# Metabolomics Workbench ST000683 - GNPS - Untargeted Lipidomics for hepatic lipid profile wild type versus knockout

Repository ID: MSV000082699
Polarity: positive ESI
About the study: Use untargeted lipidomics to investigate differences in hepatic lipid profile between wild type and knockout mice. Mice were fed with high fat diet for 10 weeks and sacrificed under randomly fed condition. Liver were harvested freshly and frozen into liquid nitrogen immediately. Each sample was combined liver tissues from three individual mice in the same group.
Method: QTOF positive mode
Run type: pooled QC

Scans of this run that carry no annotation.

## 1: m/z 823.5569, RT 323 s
{184.073, 33} | {339.289, 42} | {387.286, 30} | {623.502, 737} | {736.436, 29} | {764.488, 23} | {806.528, 388} | {823.558, 1000}

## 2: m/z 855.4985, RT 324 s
{149.023, 356} | {150.026, 97} | {184.071, 225} | {261.150, 64} | {279.157, 202} | {367.194, 304} | {391.285, 1000} | {391.323, 65} | {392.285, 805} | {423.221, 78} | {429.370, 215} | {430.372, 416} | {447.339, 146} | {465.366, 68} | {577.509, 79} | {617.191, 135} | {623.485, 153} | {672.505, 230} | {679.470, 70} | {754.518, 246} | {754.543, 341} | {755.544, 104} | {768.481, 364} | {795.472, 80} | {796.509, 146} | {837.594, 168} | {838.498, 82} | {838.566, 137}

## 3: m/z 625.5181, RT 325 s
{131.092, 9} | {147.116, 6} | {149.128, 12} | {171.116, 5} | {203.177, 16} | {213.161, 6} | {269.224, 15} | {337.270, 13} | {339.290, 106} | {393.306, 9} | {495.391, 7} | {590.454, 15} | {590.478, 7} | {590.494, 22} | {597.401, 10} | {625.515, 1000}

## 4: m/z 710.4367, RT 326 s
{59.063, 26} | {88.115, 32} | {89.118, 21} | {277.179, 19} | {339.280, 28} | {411.271, 53} | {411.301, 15} | {432.231, 23} | {493.385, 54} | {493.399, 17} | {521.417, 77} | {527.158, 26} | {569.452, 104} | {614.170, 28} | {615.471, 73} | {621.356, 37} | {637.289, 38} | {650.123, 77} | {650.149, 115} | {650.185, 43} | {651.378, 29} | {652.140, 38} | {675.509, 44} | {675.540, 20} | {692.598, 89} | {693.543, 30} | {710.441, 1000}

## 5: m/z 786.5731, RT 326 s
{184.073, 38} | {263.235, 47} | {311.259, 93} | {313.273, 469} | {337.273, 402} | {339.288, 169} | {513.303, 78} | {575.503, 916} | {593.512, 168} | {600.511, 40} | {601.511, 158} | {645.488, 1000}

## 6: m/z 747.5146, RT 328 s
{184.072, 113} | {301.141, 1000} | {469.364, 610} | {575.502, 812} | {689.554, 462} | {747.510, 593}

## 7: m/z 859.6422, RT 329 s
{413.267, 1000} | {469.367, 154} | {859.635, 430}

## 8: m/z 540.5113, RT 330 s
{59.063, 277} | {88.113, 44} | {88.120, 19} | {191.111, 37} | {209.113, 44} | {211.102, 10} | {252.123, 75} | {253.102, 70} | {271.111, 22} | {327.200, 73} | {463.372, 130} | {464.454, 43} | {473.432, 59} | {523.391, 161} | {523.436, 192} | {523.481, 115} | {540.505, 1000}

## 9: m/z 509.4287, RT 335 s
{59.063, 208} | {165.090, 19} | {262.252, 153} | {263.256, 200} | {373.310, 112} | {391.325, 86} | {473.460, 237} | {491.472, 350} | {509.435, 1000}

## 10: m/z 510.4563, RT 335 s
{59.063, 214} | {88.117, 8} | {177.095, 11} | {184.068, 148} | {451.360, 71} | {469.335, 118} | {469.360, 182} | {475.437, 91} | {476.303, 18} | {492.483, 28} | {493.409, 149} | {510.456, 1000}

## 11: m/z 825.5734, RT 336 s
{86.060, 18} | {184.072, 58} | {339.288, 161} | {389.304, 111} | {625.519, 463} | {626.534, 24} | {640.520, 27} | {643.467, 42} | {738.498, 15} | {767.452, 52} | {767.526, 21} | {807.542, 14} | {808.550, 238} | {825.576, 1000}

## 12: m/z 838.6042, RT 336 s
{184.074, 112} | {780.552, 1000} | {838.598, 331}

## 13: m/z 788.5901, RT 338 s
{184.073, 140} | {647.496, 77} | {730.537, 1000} | {788.592, 294}

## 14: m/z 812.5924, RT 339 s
{184.073, 189} | {601.516, 46} | {627.526, 200} | {671.501, 240} | {754.538, 1000} | {804.549, 190} | {812.583, 943}

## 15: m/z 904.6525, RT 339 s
{184.072, 93} | {627.533, 510} | {730.535, 631} | {804.551, 205} | {887.556, 89} | {904.643, 1000}

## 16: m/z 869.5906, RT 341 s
{86.073, 70} | {184.072, 68} | {365.307, 27} | {369.333, 37} | {389.306, 37} | {390.317, 30} | {627.531, 31} | {780.550, 26} | {781.545, 127} | {781.589, 60} | {782.563, 795} | {784.552, 25} | {803.538, 26} | {811.564, 29} | {811.620, 56} | {834.583, 55} | {852.558, 86} | {852.599, 30} | {854.573, 134} | {869.587, 1000}

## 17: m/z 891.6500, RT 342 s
{184.074, 90} | {614.522, 128} | {804.554, 1000} | {805.554, 34} | {833.583, 118} | {874.571, 31}

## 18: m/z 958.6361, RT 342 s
{175.119, 660} | {693.492, 189} | {780.586, 53} | {781.568, 38} | {783.561, 217} | {783.604, 51} | {784.459, 32} | {784.487, 96} | {784.536, 87} | {784.580, 235} | {817.448, 34} | {817.475, 248} | {855.566, 55} | {857.574, 56} | {876.489, 35} | {876.556, 1000} | {876.593, 175}

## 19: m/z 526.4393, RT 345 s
{229.181, 484} | {263.240, 58} | {311.255, 33} | {337.274, 639} | {339.288, 72} | {385.283, 47} | {491.410, 1000} | {509.416, 118}

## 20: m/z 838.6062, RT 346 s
{184.073, 122} | {652.535, 34} | {653.541, 212} | {780.554, 1000} | {830.565, 102}

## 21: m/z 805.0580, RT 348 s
{125.000, 37} | {184.073, 1000} | {185.076, 173} | {802.980, 49}

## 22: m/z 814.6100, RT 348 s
{184.073, 129} | {673.510, 156} | {756.555, 1000}

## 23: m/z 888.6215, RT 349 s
{184.073, 89} | {628.536, 125} | {830.570, 1000} | {888.621, 215}

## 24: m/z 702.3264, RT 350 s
{184.072, 1000} | {185.075, 70} | {337.269, 57} | {434.320, 48} | {462.304, 73} | {667.455, 34} | {685.510, 58} | {685.548, 150} | {685.568, 147}

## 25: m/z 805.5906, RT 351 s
{184.073, 1000} | {185.076, 126} | {802.985, 33}

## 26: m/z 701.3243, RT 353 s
{184.073, 1000} | {339.294, 87} | {684.517, 370}

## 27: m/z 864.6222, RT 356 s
{184.073, 104} | {806.570, 1000} | {864.624, 177}

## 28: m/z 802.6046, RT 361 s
{184.073, 210} | {219.173, 43} | {619.468, 135} | {647.501, 37} | {743.461, 143} | {744.553, 1000}

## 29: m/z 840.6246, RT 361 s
{184.073, 115} | {782.569, 1000} | {840.618, 208}

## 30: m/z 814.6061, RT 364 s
{184.072, 200} | {342.309, 38} | {627.530, 74} | {628.538, 139} | {629.542, 728} | {673.518, 1000} | {756.551, 209} | {806.569, 959} | {807.583, 30}

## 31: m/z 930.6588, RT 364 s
{184.067, 91} | {627.550, 53} | {653.532, 108} | {653.555, 1000} | {756.513, 87} | {756.545, 179} | {756.573, 136} | {806.544, 60} | {806.569, 230} | {832.588, 61} | {912.582, 128} | {913.544, 96} | {913.610, 288} | {930.672, 645}

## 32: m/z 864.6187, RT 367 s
{184.074, 103} | {806.571, 1000} | {864.625, 179}

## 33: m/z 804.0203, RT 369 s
{184.073, 737} | {599.502, 60} | {621.481, 747} | {745.476, 760} | {782.569, 671} | {783.571, 1000} | {784.577, 507}

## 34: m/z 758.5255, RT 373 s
{86.098, 47} | {125.000, 106} | {184.073, 1000} | {184.857, 54} | {184.961, 58} | {185.168, 45} | {496.340, 77} | {502.330, 32} | {575.503, 33} | {756.154, 186}

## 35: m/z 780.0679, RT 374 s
{184.073, 621} | {185.077, 80} | {597.486, 185} | {721.474, 218} | {758.572, 624} | {759.570, 1000} | {760.575, 533} | {761.572, 39}

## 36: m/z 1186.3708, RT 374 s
{184.070, 87} | {758.563, 403} | {758.585, 95} | {758.598, 66} | {759.595, 108} | {780.557, 50} | {782.525, 37} | {782.571, 1000} | {783.557, 251} | {783.596, 163} | {805.530, 30} | {805.567, 30} | {806.559, 41} | {806.592, 64} | {806.621, 30} | {807.585, 91} | {808.574, 100} | {808.609, 51} | {832.587, 513} | {833.587, 168} | {833.620, 52}

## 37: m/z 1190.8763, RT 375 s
{184.076, 55} | {758.567, 213} | {782.573, 1000} | {783.569, 662} | {806.541, 50} | {807.573, 46} | {808.586, 34}

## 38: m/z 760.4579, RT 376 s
{125.000, 55} | {184.073, 1000} | {185.076, 544} | {186.077, 280} | {758.150, 107}

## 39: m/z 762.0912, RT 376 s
{124.999, 37} | {184.073, 1000} | {185.076, 440} | {186.076, 434} | {187.080, 81}

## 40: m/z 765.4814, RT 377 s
{623.504, 248} | {624.506, 1000}

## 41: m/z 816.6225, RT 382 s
{184.074, 131} | {675.536, 34} | {758.569, 1000} | {808.588, 203} | {816.619, 276}

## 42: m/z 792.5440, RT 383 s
{649.518, 112} | {650.524, 179} | {651.525, 1000} | {792.544, 607}

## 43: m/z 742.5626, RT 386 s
{313.274, 35} | {314.278, 44} | {599.504, 83} | {600.508, 120} | {601.513, 1000}

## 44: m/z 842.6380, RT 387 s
{184.073, 110} | {784.586, 1000} | {842.635, 249}

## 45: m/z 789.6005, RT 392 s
{184.073, 74} | {185.076, 31} | {186.077, 41} | {187.083, 17} | {626.518, 20} | {648.503, 117} | {649.520, 382} | {731.607, 63} | {746.481, 55} | {789.597, 1000}

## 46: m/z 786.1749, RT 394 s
{124.999, 42} | {184.073, 1000} | {185.076, 405} | {186.078, 165} | {784.082, 78}

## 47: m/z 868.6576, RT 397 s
{184.074, 104} | {785.586, 50} | {810.601, 1000} | {868.651, 232}

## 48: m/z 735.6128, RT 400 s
{125.000, 60} | {184.074, 1000} | {185.077, 368} | {733.228, 72}

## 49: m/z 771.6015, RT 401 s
{184.073, 275} | {185.078, 33} | {599.500, 91} | {628.538, 127} | {629.540, 107} | {630.544, 569} | {723.493, 136} | {760.582, 1000} | {761.590, 218}

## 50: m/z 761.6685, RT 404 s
{86.098, 48} | {125.000, 110} | {184.073, 1000} | {184.856, 41} | {184.961, 62} | {185.075, 420} | {496.341, 33} | {497.344, 44} | {578.520, 30} | {759.165, 191}

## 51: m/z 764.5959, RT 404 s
{184.074, 104} | {185.077, 55} | {186.078, 55} | {187.082, 13} | {579.536, 14} | {623.505, 201} | {764.598, 1000}
